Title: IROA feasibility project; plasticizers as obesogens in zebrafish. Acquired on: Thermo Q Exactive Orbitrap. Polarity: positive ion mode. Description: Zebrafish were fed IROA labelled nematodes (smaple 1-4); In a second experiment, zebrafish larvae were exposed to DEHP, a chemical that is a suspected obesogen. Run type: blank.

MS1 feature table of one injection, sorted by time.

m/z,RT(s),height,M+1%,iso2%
270.314,803,2.2e4,-,-
322.271,803,3.8e4,-,-
289.154,804,5.1e4,-,-
281.174,804,1.7e4,-,-
178.568,804,8.5e4,-,-
149.059,804,7.0e4,14,-
84.058,804,3.0e4,-,-
440.358,804,2.9e4,32,-
121.028,804,3.4e4,-,-
118.065,804,1.7e4,-,-
79.018,805,9.5e4,-,-
280.190,806,1.8e4,-,-
200.201,807,1.2e5,11,-
401.288,807,3.8e4,25,-
396.332,808,1.0e5,23,-
379.304,808,2.7e4,-,-
127.111,808,3.7e4,-,-
378.212,808,3.1e4,-,-
215.164,808,2.7e4,-,-
383.166,808,2.5e4,-,-
79.018,808,9.3e4,-,-
270.211,808,2.8e4,-,-
322.271,808,2.5e4,-,-
282.279,808,2.8e4,-,-
247.226,809,9.0e4,15,-
89.506,809,5.2e4,-,-
182.190,809,5.1e4,17,-
90.507,809,4.4e4,-,-
454.374,809,2.2e4,-,-
85.101,809,4.2e4,-,-
264.253,809,3.2e4,-,-
84.058,809,2.9e4,-,-
71.085,809,1.7e4,-,-
141.163,809,1.7e4,-,-
89.506,810,4.9e4,-,-
107.070,810,3.8e4,-,-
82.022,810,3.1e4,-,-
255.232,810,1.9e4,-,-
211.169,811,4.3e4,-,-
372.346,811,2.1e4,-,-
185.153,811,1.3e5,14,-
79.018,811,9.3e4,-,-
167.143,811,5.4e4,-,-
181.064,811,4.1e4,-,-
394.327,811,2.8e4,23,-
155.143,811,1.8e4,-,-
149.133,811,1.7e4,-,-
249.184,811,9.7e4,16,-
410.348,811,2.9e4,24,-
355.223,812,5.0e4,22,-
772.580,812,2.6e4,39,-
377.206,812,2.4e4,-,-
89.506,813,4.3e4,-,-
301.141,813,2.3e4,-,-
190.050,813,1.7e4,-,-
82.022,813,2.5e4,-,-
83.039,814,1.9e4,-,-
155.070,814,7.6e4,-,-
165.054,814,1.8e4,-,-
221.117,814,2.2e4,-,-
336.309,814,2.7e4,-,-
83.040,814,2.0e4,-,-
315.122,815,4.5e4,-,-
322.293,815,3.5e4,23,-
332.148,815,3.1e4,-,-
151.096,815,2.2e4,-,-
149.059,815,1.2e5,14,-
282.279,815,7.9e4,14,-
251.124,815,4.3e4,-,-
84.058,815,2.8e4,-,-
251.163,815,1.9e4,-,-
79.018,815,7.9e4,-,-
322.271,815,7.7e4,20,-
229.143,815,7.4e4,-,-
300.289,815,3.0e4,-,-
366.320,816,3.7e4,22,-
371.277,816,1.7e4,-,-
85.076,816,4.8e4,-,-
432.885,816,2.0e4,-,-
181.159,816,4.5e4,-,-
430.886,816,2.7e4,-,-
349.294,816,1.7e4,-,-
229.271,816,3.2e4,-,-
89.507,817,4.6e4,-,-
82.022,817,2.2e4,-,-
457.301,817,6.6e4,25,-
231.138,817,2.0e4,-,-
309.205,817,1.8e4,-,-
444.307,817,9.7e4,30,-
499.315,817,3.2e4,-,-
275.221,817,2.1e4,-,-
299.161,817,2.0e4,-,-
430.292,818,4.2e4,31,-
79.018,818,8.8e4,-,-
271.227,818,5.7e4,19,-
239.615,818,2.3e4,-,-
90.507,818,4.0e4,-,-
255.232,818,2.3e4,-,-
305.268,819,2.2e4,-,-
91.504,819,2.0e4,-,-
